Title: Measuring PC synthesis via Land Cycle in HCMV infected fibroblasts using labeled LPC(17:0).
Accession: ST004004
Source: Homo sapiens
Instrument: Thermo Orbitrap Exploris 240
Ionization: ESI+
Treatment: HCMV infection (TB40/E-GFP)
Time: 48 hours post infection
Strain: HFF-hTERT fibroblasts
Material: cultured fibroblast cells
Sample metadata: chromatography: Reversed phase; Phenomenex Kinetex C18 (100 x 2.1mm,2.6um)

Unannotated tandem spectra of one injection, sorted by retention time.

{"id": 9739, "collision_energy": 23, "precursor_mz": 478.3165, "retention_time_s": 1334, "peakList": [[277.8297, 159], [228.9628, 429], [202.0779, 999], [99.9236, 149], [85.9429, 161], [81.9960, 162], [53.9640, 181]]}

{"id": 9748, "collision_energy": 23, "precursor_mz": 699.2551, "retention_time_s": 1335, "peakList": [[509.0872, 924], [443.7084, 999], [183.0640, 991], [97.0024, 866]]}

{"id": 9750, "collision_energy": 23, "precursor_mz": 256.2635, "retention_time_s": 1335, "peakList": [[256.2632, 999], [256.1854, 8]]}

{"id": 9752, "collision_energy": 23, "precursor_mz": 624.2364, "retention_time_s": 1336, "peakList": [[408.9119, 963], [366.0704, 762], [362.9953, 904], [153.4106, 999], [127.4676, 862], [111.5473, 835], [68.4560, 887]]}

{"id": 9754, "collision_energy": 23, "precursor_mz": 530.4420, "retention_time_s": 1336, "peakList": [[424.1500, 801], [410.7689, 946], [389.2552, 817], [376.3828, 750], [317.9747, 999], [269.0568, 844], [219.0530, 879], [210.9453, 826], [133.0267, 864], [64.9590, 794]]}

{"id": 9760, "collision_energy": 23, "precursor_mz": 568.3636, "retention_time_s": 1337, "peakList": [[228.9734, 882], [228.9606, 999], [154.8466, 752], [64.9677, 781]]}

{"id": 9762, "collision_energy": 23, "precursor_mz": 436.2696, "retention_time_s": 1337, "peakList": [[312.1761, 633], [278.2538, 728], [228.9608, 999], [198.9278, 554], [164.8503, 611], [139.9630, 560], [133.1518, 657], [81.9249, 584]]}

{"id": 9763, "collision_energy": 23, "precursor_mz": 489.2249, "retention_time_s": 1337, "peakList": [[489.2250, 999], [443.9726, 22], [233.8342, 18], [228.9628, 69], [202.0658, 34], [101.9535, 21]]}

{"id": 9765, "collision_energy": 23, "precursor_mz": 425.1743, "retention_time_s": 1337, "peakList": [[425.1746, 999], [321.7797, 110], [246.1312, 94], [228.9654, 120]]}

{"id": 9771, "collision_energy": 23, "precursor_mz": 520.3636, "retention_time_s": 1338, "peakList": [[477.0695, 835], [228.9623, 999], [156.9429, 748], [154.0733, 833], [110.0412, 867], [92.0886, 875]]}

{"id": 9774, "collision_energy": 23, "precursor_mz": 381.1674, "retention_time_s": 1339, "peakList": [[381.1671, 999], [329.9075, 22], [235.2077, 23], [228.9659, 25], [225.1233, 25], [73.9682, 23], [69.9030, 23]]}

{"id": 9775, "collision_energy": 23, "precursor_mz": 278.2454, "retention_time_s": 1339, "peakList": [[278.2454, 999], [228.9625, 686], [177.7892, 577], [92.0098, 526], [82.9919, 512]]}

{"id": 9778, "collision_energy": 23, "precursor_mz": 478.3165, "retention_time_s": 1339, "peakList": [[273.2690, 709], [228.9648, 999], [81.0784, 864]]}

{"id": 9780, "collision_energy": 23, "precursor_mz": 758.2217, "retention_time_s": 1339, "peakList": [[503.1063, 634], [429.0885, 707], [415.0363, 614], [359.0280, 398], [355.0706, 364], [299.0614, 999], [281.0507, 439], [239.0957, 204], [221.0847, 208], [149.0452, 129]]}

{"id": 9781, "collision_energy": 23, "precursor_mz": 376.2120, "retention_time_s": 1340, "peakList": [[376.2118, 999], [310.8451, 457], [270.2346, 530], [263.2202, 582], [188.0395, 460], [83.9003, 551]]}

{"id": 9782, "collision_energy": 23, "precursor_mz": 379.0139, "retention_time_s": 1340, "peakList": [[366.2245, 599], [228.9696, 897], [213.7966, 644], [202.0890, 999], [89.0010, 488], [74.0727, 533], [70.9878, 523]]}

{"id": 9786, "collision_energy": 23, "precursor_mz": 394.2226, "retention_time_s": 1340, "peakList": [[289.0361, 612], [242.7500, 597], [228.9669, 999], [184.9300, 619], [125.8303, 629]]}

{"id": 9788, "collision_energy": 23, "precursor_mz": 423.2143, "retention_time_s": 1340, "peakList": [[423.2137, 999], [246.7216, 31], [228.9705, 45], [202.0889, 57], [114.9151, 30], [97.9797, 31]]}

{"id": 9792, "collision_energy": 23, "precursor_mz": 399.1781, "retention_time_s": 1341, "peakList": [[399.1775, 999], [343.1071, 9], [262.8315, 9], [228.9749, 16], [228.9609, 24], [170.8706, 9], [157.0886, 8], [134.1176, 9]]}

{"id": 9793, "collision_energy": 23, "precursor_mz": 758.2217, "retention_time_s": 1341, "peakList": [[505.1077, 177], [431.0875, 152], [418.0336, 179], [301.0604, 192], [299.0630, 167], [281.0519, 236], [225.0434, 160], [202.0889, 250], [184.0732, 999], [107.9667, 167]]}

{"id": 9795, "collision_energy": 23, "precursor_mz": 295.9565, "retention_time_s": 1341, "peakList": [[228.9720, 688], [228.9605, 968], [204.0214, 667], [202.0657, 999], [182.8594, 729], [171.1809, 644], [165.9772, 849], [103.1403, 668], [96.8613, 684]]}

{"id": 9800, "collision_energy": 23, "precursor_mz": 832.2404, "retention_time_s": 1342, "peakList": [[429.0895, 135], [415.0371, 114], [359.0263, 104], [355.0698, 999], [299.0620, 275], [281.0518, 160], [239.0950, 106], [228.9673, 195], [221.0848, 182], [113.9170, 93]]}

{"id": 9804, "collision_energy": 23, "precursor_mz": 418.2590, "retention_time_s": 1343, "peakList": [[228.9640, 999], [202.0658, 682], [183.1018, 363], [169.0880, 420], [115.1319, 431], [96.9762, 366]]}

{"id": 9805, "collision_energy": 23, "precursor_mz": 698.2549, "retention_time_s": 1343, "peakList": [[528.5143, 517], [522.8540, 470], [417.7176, 453], [232.7658, 529], [228.9648, 999], [165.0215, 535], [120.9238, 492], [80.0909, 504]]}

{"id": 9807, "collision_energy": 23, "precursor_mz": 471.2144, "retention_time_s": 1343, "peakList": [[471.2139, 999], [463.8578, 90], [329.8022, 87], [240.7327, 81], [228.9640, 223], [189.1404, 82], [109.0459, 77]]}

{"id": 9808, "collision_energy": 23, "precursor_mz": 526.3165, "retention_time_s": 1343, "peakList": [[509.8585, 789], [407.1656, 880], [228.9686, 999], [139.9679, 947], [119.0675, 847], [60.0509, 740], [56.9053, 858]]}

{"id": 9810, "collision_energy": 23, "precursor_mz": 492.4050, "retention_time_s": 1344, "peakList": [[365.8289, 999], [359.7479, 798], [312.9452, 840], [308.9000, 856], [226.8873, 773], [161.1519, 891], [135.0805, 860], [123.0297, 819], [67.8857, 974], [64.9425, 815]]}

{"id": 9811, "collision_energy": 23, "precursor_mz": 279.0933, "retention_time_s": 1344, "peakList": [[279.0933, 999], [252.9029, 48], [228.9754, 65], [228.9627, 105], [169.2110, 43], [138.8516, 51], [132.0180, 48]]}

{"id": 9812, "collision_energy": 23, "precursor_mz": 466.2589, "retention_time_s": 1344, "peakList": [[372.4552, 507], [367.7507, 513], [289.2848, 476], [228.9704, 999], [228.9574, 474], [191.0821, 495], [53.0362, 443], [50.9243, 426]]}

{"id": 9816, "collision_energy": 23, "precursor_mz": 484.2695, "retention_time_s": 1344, "peakList": [[484.2735, 999], [457.8279, 162], [454.3534, 165], [303.2841, 183], [263.1874, 159], [228.9635, 358], [186.9755, 158], [164.9212, 162], [137.0727, 162], [115.0240, 153]]}

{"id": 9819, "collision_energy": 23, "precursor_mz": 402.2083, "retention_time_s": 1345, "peakList": [[348.7431, 320], [228.9601, 999], [198.2407, 376], [98.1267, 336], [83.0710, 322], [70.0218, 375]]}

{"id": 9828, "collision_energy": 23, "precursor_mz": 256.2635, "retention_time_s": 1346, "peakList": [[256.2632, 999], [256.1842, 9]]}

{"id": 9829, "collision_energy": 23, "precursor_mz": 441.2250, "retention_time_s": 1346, "peakList": [[441.2243, 999], [348.8256, 18], [287.8510, 19], [228.9712, 30], [228.9586, 40], [52.0582, 19]]}

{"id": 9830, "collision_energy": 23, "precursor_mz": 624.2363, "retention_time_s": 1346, "peakList": [[173.0239, 860], [126.1096, 999], [117.8973, 737], [96.9120, 731], [83.0414, 807], [68.0111, 724]]}

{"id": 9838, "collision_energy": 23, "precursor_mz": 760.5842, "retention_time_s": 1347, "peakList": [[760.5861, 197], [505.1058, 292], [431.0877, 276], [429.0896, 192], [357.0699, 195], [301.0587, 321], [300.0627, 252], [299.0614, 529], [202.0780, 345], [184.0733, 999]]}

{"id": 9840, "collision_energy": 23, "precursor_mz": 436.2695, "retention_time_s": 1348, "peakList": [[334.7770, 187], [262.3052, 202], [232.9753, 202], [228.9626, 396], [210.0509, 208], [209.8823, 201], [202.0777, 999], [168.7938, 271], [134.8882, 182], [62.0054, 176]]}

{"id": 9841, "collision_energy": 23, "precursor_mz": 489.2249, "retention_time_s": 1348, "peakList": [[489.2245, 999], [428.1842, 35], [228.9715, 85], [228.9585, 65], [203.0805, 42], [202.0775, 212], [196.2281, 33], [190.0418, 31], [110.0660, 33], [55.8941, 32]]}

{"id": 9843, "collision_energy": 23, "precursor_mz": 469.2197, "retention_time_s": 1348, "peakList": [[469.2201, 999], [457.9397, 128], [381.8572, 120], [362.6537, 146], [247.8672, 126], [228.9613, 226], [202.0775, 787], [171.8701, 158], [119.9193, 130], [52.9219, 122]]}

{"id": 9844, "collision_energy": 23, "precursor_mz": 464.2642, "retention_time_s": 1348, "peakList": [[433.9532, 185], [424.5033, 217], [224.8289, 181], [212.8167, 199], [211.8403, 175], [202.0777, 999], [121.9052, 184]]}

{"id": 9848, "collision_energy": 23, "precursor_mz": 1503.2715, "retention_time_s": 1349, "peakList": [[669.9373, 222], [646.7477, 244], [342.6168, 208], [228.9645, 418], [221.8788, 200], [202.0779, 999], [164.3593, 243]]}

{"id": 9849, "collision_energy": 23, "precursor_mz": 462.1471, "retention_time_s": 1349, "peakList": [[419.0936, 182], [366.6732, 197], [228.9605, 390], [202.0779, 999], [179.2247, 198], [109.1124, 187], [97.9483, 189], [78.8907, 174]]}

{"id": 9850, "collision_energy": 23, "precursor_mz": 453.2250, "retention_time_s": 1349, "peakList": [[453.2234, 999], [217.0220, 118], [202.0777, 924], [82.0339, 121], [62.9432, 137], [52.9733, 113]]}

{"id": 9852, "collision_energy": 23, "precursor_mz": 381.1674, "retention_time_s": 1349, "peakList": [[381.1671, 999], [333.7495, 36], [228.9673, 50], [203.0815, 45], [202.0773, 176], [160.0652, 31], [53.9210, 33]]}

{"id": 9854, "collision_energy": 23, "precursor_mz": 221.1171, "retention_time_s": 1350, "peakList": [[221.1173, 999], [202.0779, 255], [201.0942, 51], [113.9170, 53], [102.0252, 52], [90.9767, 91], [88.8670, 59]]}

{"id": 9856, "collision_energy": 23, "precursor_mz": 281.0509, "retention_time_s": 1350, "peakList": [[281.0515, 451], [228.9636, 173], [202.0776, 999], [120.8385, 158], [74.9979, 163], [74.9239, 152], [61.0611, 146]]}

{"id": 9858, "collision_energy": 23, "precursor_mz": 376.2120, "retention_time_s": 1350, "peakList": [[376.2129, 405], [228.9620, 999], [208.0803, 316], [203.0363, 318], [175.8766, 318], [126.1703, 345], [124.8581, 315], [89.8695, 368], [88.9780, 359], [65.9671, 355]]}

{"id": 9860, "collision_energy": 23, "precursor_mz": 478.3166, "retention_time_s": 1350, "peakList": [[401.7766, 239], [228.9641, 999], [204.9444, 252], [187.7862, 259], [135.8358, 240]]}

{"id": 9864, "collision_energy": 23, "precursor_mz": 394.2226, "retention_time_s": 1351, "peakList": [[228.9727, 990], [183.5663, 794], [149.4072, 981], [148.4262, 731], [147.5625, 999], [144.1941, 790], [84.4713, 752], [66.8428, 714], [58.4329, 751], [50.6667, 844]]}

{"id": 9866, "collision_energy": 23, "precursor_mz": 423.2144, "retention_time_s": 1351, "peakList": [[423.2134, 999], [264.0463, 44], [228.9661, 91], [155.9211, 50], [110.0310, 50]]}

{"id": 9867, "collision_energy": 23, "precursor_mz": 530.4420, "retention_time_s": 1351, "peakList": [[296.7010, 646], [269.7381, 814], [228.9626, 999], [152.0296, 626], [106.9740, 660], [100.0571, 688], [60.9890, 737]]}

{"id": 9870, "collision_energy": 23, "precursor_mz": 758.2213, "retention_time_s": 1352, "peakList": [[503.1073, 593], [429.0884, 679], [415.0362, 493], [359.0278, 388], [355.0697, 425], [299.0615, 999], [281.0512, 367], [239.0945, 261], [221.0846, 193], [149.0452, 144]]}

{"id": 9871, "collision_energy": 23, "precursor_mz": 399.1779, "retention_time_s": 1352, "peakList": [[399.1776, 999], [228.9650, 14], [190.7810, 11], [164.9206, 13], [134.9487, 11], [134.0329, 11], [100.9953, 11], [86.0972, 11], [78.9763, 12], [55.9835, 15]]}

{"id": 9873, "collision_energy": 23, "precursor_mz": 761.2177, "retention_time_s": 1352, "peakList": [[506.1057, 289], [505.1075, 247], [432.0875, 259], [430.0906, 181], [300.0629, 231], [281.0510, 190], [228.9702, 224], [203.8019, 188], [184.0733, 999], [149.0448, 233]]}

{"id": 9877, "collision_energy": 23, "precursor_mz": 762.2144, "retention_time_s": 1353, "peakList": [[516.1252, 370], [299.0633, 483], [202.0888, 728], [184.0737, 999]]}

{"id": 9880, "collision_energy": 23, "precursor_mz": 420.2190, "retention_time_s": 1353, "peakList": [[353.1487, 498], [314.0104, 581], [292.7385, 567], [202.0891, 999], [169.8404, 533], [61.0068, 620]]}

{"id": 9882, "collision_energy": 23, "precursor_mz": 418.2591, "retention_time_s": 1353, "peakList": [[250.0961, 462], [228.9669, 999], [154.8838, 580], [113.0450, 512], [70.0422, 449]]}

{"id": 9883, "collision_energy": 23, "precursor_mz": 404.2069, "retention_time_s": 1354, "peakList": [[396.3265, 630], [228.9609, 999], [183.5056, 610], [138.7098, 610], [71.9038, 726], [64.7901, 672], [63.8621, 629], [58.4621, 625], [54.3923, 640], [52.8706, 679]]}

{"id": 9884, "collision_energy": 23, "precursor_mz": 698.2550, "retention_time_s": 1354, "peakList": [[425.2971, 519], [314.9416, 530], [293.0140, 548], [228.9702, 770], [226.2180, 654], [221.0848, 647], [202.0891, 999], [164.9206, 783], [125.8269, 559], [82.9452, 498]]}

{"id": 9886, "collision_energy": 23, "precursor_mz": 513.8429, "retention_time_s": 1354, "peakList": [[448.8364, 999], [386.8918, 848], [228.9669, 990]]}

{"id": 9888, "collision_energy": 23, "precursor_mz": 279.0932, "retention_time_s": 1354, "peakList": [[279.0931, 999], [240.9882, 45], [229.1967, 47], [228.9651, 113], [182.7811, 45], [60.0861, 47]]}
